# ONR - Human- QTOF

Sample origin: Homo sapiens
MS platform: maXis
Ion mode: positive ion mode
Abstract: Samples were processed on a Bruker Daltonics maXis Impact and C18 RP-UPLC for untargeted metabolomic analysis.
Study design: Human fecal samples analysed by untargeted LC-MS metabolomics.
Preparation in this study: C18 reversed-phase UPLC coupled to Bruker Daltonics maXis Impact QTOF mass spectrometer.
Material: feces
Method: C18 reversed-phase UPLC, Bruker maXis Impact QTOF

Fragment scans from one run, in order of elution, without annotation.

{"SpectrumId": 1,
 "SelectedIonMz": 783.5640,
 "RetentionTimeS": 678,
 "peaks": [[173.1545, 1], [175.1323, 1], [233.1744, 1], [283.2672, 1], [319.1379, 1], [473.2808, 2], [501.3096, 8], [502.3040, 2], [529.3396, 6], [557.3689, 8], [558.3831, 2], [585.3978, 1], [612.4584, 1], [756.5432, 1], [757.5291, 2], [779.5409, 1], [779.6033, 1], [779.8455, 1], [780.0249, 1], [780.5080, 2], [780.6157, 2], [781.0237, 2], [781.5834, 7], [783.5624, 100]]}

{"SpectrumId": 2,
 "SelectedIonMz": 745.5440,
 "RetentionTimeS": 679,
 "peaks": [[81.0312, 12], [115.1125, 41], [117.0925, 22], [173.1545, 100], [174.1576, 7], [185.1363, 11], [214.1553, 6], [231.1979, 19], [255.1602, 9], [290.2448, 5], [311.2170, 9], [347.2840, 7], [369.2621, 7], [370.2661, 6], [371.2458, 14], [387.2662, 6], [429.2835, 12], [445.3163, 6], [485.3539, 6], [487.3249, 6], [503.3660, 10], [543.3915, 6], [545.3801, 7], [601.4268, 7], [703.5286, 7], [741.5402, 6], [742.5615, 34], [743.5598, 21]]}

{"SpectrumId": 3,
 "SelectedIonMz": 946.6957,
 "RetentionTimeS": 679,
 "peaks": [[115.1115, 2], [117.0895, 1], [173.1548, 4], [313.2026, 2], [942.7379, 8], [943.7419, 5], [944.7435, 1], [946.6971, 100]]}

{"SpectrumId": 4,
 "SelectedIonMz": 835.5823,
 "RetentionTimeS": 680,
 "peaks": [[73.0651, 1], [157.1252, 1], [173.1535, 1], [756.5316, 1], [757.0394, 2], [757.5295, 1], [758.0317, 1], [833.6127, 3], [835.5822, 100]]}

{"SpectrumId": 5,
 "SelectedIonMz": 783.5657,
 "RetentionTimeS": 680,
 "peaks": [[501.3074, 9], [502.3040, 6], [529.3329, 5], [557.3673, 8], [756.5364, 10], [757.0288, 4], [757.5338, 4], [780.5202, 2], [780.5812, 3], [781.5785, 6], [781.6238, 4], [783.5655, 100]]}

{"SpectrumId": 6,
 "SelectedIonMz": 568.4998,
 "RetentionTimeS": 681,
 "peaks": [[69.0702, 3], [76.0411, 13], [81.0704, 3], [83.0856, 4], [95.0874, 6], [97.1031, 4], [107.0869, 6], [109.1018, 3], [111.1179, 5], [121.1009, 4], [123.1171, 4], [135.1184, 6], [137.1343, 3], [149.1334, 5], [233.2295, 12], [251.2400, 16], [264.2726, 9], [265.2732, 3], [278.2850, 5], [280.2669, 3], [282.2813, 7], [310.3156, 3], [326.2721, 41], [327.2778, 10], [344.2869, 11], [552.5379, 6], [565.4490, 100], [566.4512, 45]]}

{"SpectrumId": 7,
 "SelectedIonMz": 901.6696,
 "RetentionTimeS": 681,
 "peaks": [[256.2376, 1], [897.7135, 1], [898.7267, 1], [901.6685, 100]]}

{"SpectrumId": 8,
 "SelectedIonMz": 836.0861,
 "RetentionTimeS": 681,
 "peaks": [[255.2364, 2], [756.5466, 2], [757.0368, 2], [833.6159, 2], [834.5750, 2], [836.0851, 100]]}

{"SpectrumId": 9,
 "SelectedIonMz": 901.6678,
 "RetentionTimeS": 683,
 "peaks": [[897.7158, 2], [898.7257, 1], [901.6685, 100]]}

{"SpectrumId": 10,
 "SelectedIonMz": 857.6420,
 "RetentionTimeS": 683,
 "peaks": [[857.6425, 100], [858.0975, 1]]}

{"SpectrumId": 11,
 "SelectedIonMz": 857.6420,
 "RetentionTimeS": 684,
 "peaks": [[857.6414, 100]]}

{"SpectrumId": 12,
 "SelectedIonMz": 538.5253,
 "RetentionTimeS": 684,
 "peaks": [[252.2711, 10], [253.2767, 2], [256.2679, 2], [264.2715, 100], [265.2753, 20], [266.2802, 2], [282.2817, 14], [283.2838, 3], [520.5149, 3]]}

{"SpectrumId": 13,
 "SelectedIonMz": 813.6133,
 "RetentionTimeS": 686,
 "peaks": [[813.6140, 100]]}

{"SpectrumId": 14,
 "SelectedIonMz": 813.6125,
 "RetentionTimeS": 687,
 "peaks": [[813.6126, 100]]}

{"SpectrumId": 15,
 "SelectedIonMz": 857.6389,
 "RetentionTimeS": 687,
 "peaks": [[857.6391, 100], [858.0922, 1]]}

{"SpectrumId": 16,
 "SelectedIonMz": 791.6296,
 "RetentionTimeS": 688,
 "peaks": [[227.2024, 92], [228.2065, 16], [255.2337, 62], [256.2372, 9], [283.2655, 100], [284.2691, 20], [311.3009, 3], [789.5490, 4]]}

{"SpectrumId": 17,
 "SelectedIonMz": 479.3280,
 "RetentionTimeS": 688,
 "peaks": [[98.9845, 92], [116.9979, 4], [124.9381, 17], [311.1371, 11], [312.1417, 4], [477.3188, 2], [477.4141, 2], [479.3275, 100]]}

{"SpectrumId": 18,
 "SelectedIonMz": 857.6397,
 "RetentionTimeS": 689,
 "peaks": [[857.6390, 100], [858.0990, 1]]}

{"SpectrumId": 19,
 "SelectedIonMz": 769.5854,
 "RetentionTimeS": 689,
 "peaks": [[769.5856, 100]]}

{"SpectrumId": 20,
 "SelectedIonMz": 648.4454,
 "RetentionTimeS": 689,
 "peaks": [[117.0940, 1], [369.2277, 2], [425.2849, 1], [479.3260, 2], [480.3303, 1], [645.4497, 1], [648.4456, 100]]}

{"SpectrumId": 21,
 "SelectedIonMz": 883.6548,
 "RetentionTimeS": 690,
 "peaks": [[813.6124, 4], [814.6151, 2], [880.1088, 5], [880.6163, 97], [881.1155, 100], [881.6177, 53], [882.1199, 19], [883.6545, 88]]}

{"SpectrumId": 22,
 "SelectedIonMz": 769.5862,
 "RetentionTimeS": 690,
 "peaks": [[769.5866, 100]]}

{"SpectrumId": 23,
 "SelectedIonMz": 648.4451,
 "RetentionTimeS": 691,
 "peaks": [[117.0895, 1], [369.2281, 1], [479.3277, 3], [480.3263, 1], [645.4362, 2], [645.9459, 1], [646.4398, 1], [646.7664, 1], [648.4446, 100]]}

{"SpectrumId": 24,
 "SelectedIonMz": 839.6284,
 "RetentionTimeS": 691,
 "peaks": [[227.2029, 1], [255.2342, 1], [309.2849, 1], [769.5890, 1], [835.5790, 5], [836.0831, 14], [836.5216, 3], [836.5837, 9], [836.6909, 1], [837.0247, 2], [837.0778, 4], [837.5289, 2], [837.5927, 1], [837.6744, 1], [838.0388, 1], [839.6283, 100]]}

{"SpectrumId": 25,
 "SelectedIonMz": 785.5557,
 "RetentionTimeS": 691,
 "peaks": [[227.2038, 1], [782.5306, 1], [783.1996, 1], [783.5417, 10], [783.8777, 13], [785.5557, 100]]}

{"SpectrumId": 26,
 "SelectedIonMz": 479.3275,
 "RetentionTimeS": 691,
 "peaks": [[98.9849, 20], [124.9382, 16], [142.9491, 2], [283.2724, 1], [311.1366, 15], [312.1445, 3], [479.3281, 100]]}

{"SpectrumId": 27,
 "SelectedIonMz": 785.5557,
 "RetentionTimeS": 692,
 "peaks": [[173.1534, 1], [783.5439, 7], [783.8772, 10], [785.5553, 100]]}

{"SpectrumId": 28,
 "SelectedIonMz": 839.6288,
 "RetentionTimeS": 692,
 "peaks": [[227.2011, 1], [756.5438, 1], [769.5836, 1], [770.5996, 1], [835.5875, 2], [836.0820, 10], [836.5233, 4], [836.5834, 7], [836.6862, 1], [837.0272, 3], [837.0823, 3], [837.5253, 3], [837.5891, 2], [839.6287, 100]]}

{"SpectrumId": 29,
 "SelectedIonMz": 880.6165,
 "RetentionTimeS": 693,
 "peaks": [[131.1073, 1], [193.1324, 1], [227.1980, 1], [479.3280, 1], [877.5543, 1], [878.5826, 1], [878.6835, 1], [878.9041, 1], [879.0887, 1], [880.6153, 100]]}

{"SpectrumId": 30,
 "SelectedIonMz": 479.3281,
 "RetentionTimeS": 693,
 "peaks": [[98.9852, 22], [124.9382, 14], [142.9493, 1], [209.0799, 1], [311.1379, 20], [312.1467, 1], [329.1456, 1], [477.3304, 1], [477.4141, 1], [479.3273, 100]]}

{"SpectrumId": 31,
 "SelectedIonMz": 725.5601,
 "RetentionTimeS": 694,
 "peaks": [[725.5601, 100]]}

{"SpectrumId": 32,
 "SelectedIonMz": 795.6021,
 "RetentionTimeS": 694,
 "peaks": [[227.2011, 1], [792.5449, 1], [792.6639, 1], [793.5443, 2], [794.0433, 1], [795.6017, 100]]}

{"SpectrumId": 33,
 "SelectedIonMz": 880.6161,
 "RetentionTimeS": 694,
 "peaks": [[131.1089, 1], [193.1338, 1], [227.2051, 1], [877.5456, 1], [877.6002, 1], [878.0541, 1], [878.5626, 1], [878.9055, 1], [879.1044, 1], [880.6174, 100]]}

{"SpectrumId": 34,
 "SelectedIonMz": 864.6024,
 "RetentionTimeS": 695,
 "peaks": [[81.0324, 1], [157.1242, 1], [177.1188, 1], [785.5482, 3], [786.0559, 2], [786.5524, 1], [861.5958, 1], [862.2644, 1], [862.6017, 1], [862.8897, 1], [864.6033, 100]]}

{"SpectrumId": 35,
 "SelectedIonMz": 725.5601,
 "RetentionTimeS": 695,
 "peaks": [[725.5600, 100]]}

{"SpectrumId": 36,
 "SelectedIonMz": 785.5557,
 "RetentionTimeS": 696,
 "peaks": [[173.1550, 1], [783.5414, 4], [783.8773, 6], [785.5551, 100]]}

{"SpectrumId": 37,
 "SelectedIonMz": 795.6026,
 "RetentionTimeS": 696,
 "peaks": [[792.5397, 1], [793.0480, 1], [793.5390, 2], [793.6061, 1], [794.0448, 2], [795.6019, 100]]}

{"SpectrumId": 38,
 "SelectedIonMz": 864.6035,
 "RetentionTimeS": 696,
 "peaks": [[117.0919, 1], [131.1073, 1], [157.1241, 1], [215.1678, 1], [429.2913, 1], [785.5540, 3], [786.0550, 2], [786.5544, 1], [860.5884, 1], [861.5881, 1], [862.6113, 1], [863.0682, 1], [864.6024, 100]]}

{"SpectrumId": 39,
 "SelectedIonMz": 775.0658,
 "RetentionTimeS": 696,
 "peaks": [[115.1128, 5], [117.0918, 3], [173.1545, 12], [231.1991, 2], [770.5873, 4], [771.5932, 100], [772.5953, 28]]}

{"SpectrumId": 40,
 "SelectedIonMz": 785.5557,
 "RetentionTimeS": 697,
 "peaks": [[783.5445, 3], [783.8763, 4], [785.5549, 100]]}

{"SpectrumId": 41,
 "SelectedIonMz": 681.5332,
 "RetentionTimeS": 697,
 "peaks": [[679.4681, 1], [679.5424, 1], [679.9755, 1], [681.5328, 100]]}

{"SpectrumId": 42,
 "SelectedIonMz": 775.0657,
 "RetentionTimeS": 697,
 "peaks": [[81.0314, 4], [101.0972, 3], [115.1130, 19], [117.0913, 6], [173.1550, 34], [174.1574, 4], [175.1332, 2], [185.1343, 4], [214.1562, 3], [227.2024, 3], [231.1979, 8], [309.2790, 2], [311.2203, 4], [369.2647, 3], [371.2431, 6], [387.2817, 3], [429.2856, 4], [445.3181, 2], [485.3510, 3], [487.3284, 3], [543.3930, 3], [601.4316, 3], [770.5961, 4], [771.5084, 3], [771.5931, 100], [772.5089, 2], [772.5941, 32], [773.5253, 3]]}

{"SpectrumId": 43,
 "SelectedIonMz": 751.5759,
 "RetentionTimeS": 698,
 "peaks": [[748.5064, 1], [749.1672, 1], [749.5099, 1], [749.8360, 1], [751.5752, 100]]}

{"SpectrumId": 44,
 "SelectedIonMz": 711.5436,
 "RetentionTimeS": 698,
 "peaks": [[135.1159, 1], [283.2672, 1], [425.2892, 1], [479.3011, 1], [487.3638, 1], [686.8036, 1], [708.4643, 2], [708.5397, 3], [709.5602, 11], [709.9916, 1], [711.5436, 100]]}

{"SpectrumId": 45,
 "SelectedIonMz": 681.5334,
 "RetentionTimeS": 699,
 "peaks": [[681.5331, 100]]}

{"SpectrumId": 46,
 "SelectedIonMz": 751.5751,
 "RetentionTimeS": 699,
 "peaks": [[748.5303, 1], [749.1810, 1], [749.5195, 1], [749.8455, 1], [751.5754, 100]]}

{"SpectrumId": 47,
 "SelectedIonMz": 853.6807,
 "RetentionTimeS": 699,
 "peaks": [[99.0816, 2], [115.0750, 1], [157.1234, 4], [175.1312, 1], [177.1189, 1], [215.1650, 1], [233.1772, 1], [273.2092, 1], [311.2917, 1], [371.2454, 1], [429.2850, 2], [487.3262, 1], [814.5850, 1], [850.5883, 3], [851.0843, 5], [851.5869, 2], [852.0983, 1], [853.6812, 100]]}

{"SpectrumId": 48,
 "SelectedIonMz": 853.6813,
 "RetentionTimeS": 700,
 "peaks": [[99.0827, 1], [157.1234, 4], [177.1201, 1], [429.2847, 1], [487.3245, 1], [785.5559, 1], [786.0593, 1], [814.5759, 1], [815.5782, 1], [850.0685, 1], [850.5859, 4], [851.0869, 4], [851.5949, 3], [852.0911, 1], [853.6808, 100]]}

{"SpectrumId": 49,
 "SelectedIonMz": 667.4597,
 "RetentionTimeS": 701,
 "peaks": [[111.1166, 1], [299.2687, 1], [311.2973, 1], [312.3012, 1], [409.2996, 1], [467.3320, 1], [479.3269, 1], [523.4759, 5], [524.4738, 1], [648.8386, 1], [662.9148, 1], [664.4348, 1], [664.5197, 2], [665.4578, 2], [665.5389, 3], [667.4589, 100]]}

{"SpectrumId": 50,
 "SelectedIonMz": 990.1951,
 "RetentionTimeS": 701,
 "peaks": [[115.1115, 1], [175.1321, 1], [986.5906, 1], [987.6808, 1], [988.1786, 1], [988.3737, 1], [990.1957, 100]]}

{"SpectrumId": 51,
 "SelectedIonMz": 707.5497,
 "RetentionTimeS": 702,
 "peaks": [[687.1367, 1], [704.5015, 1], [705.5172, 2], [705.5650, 1], [707.5489, 100]]}
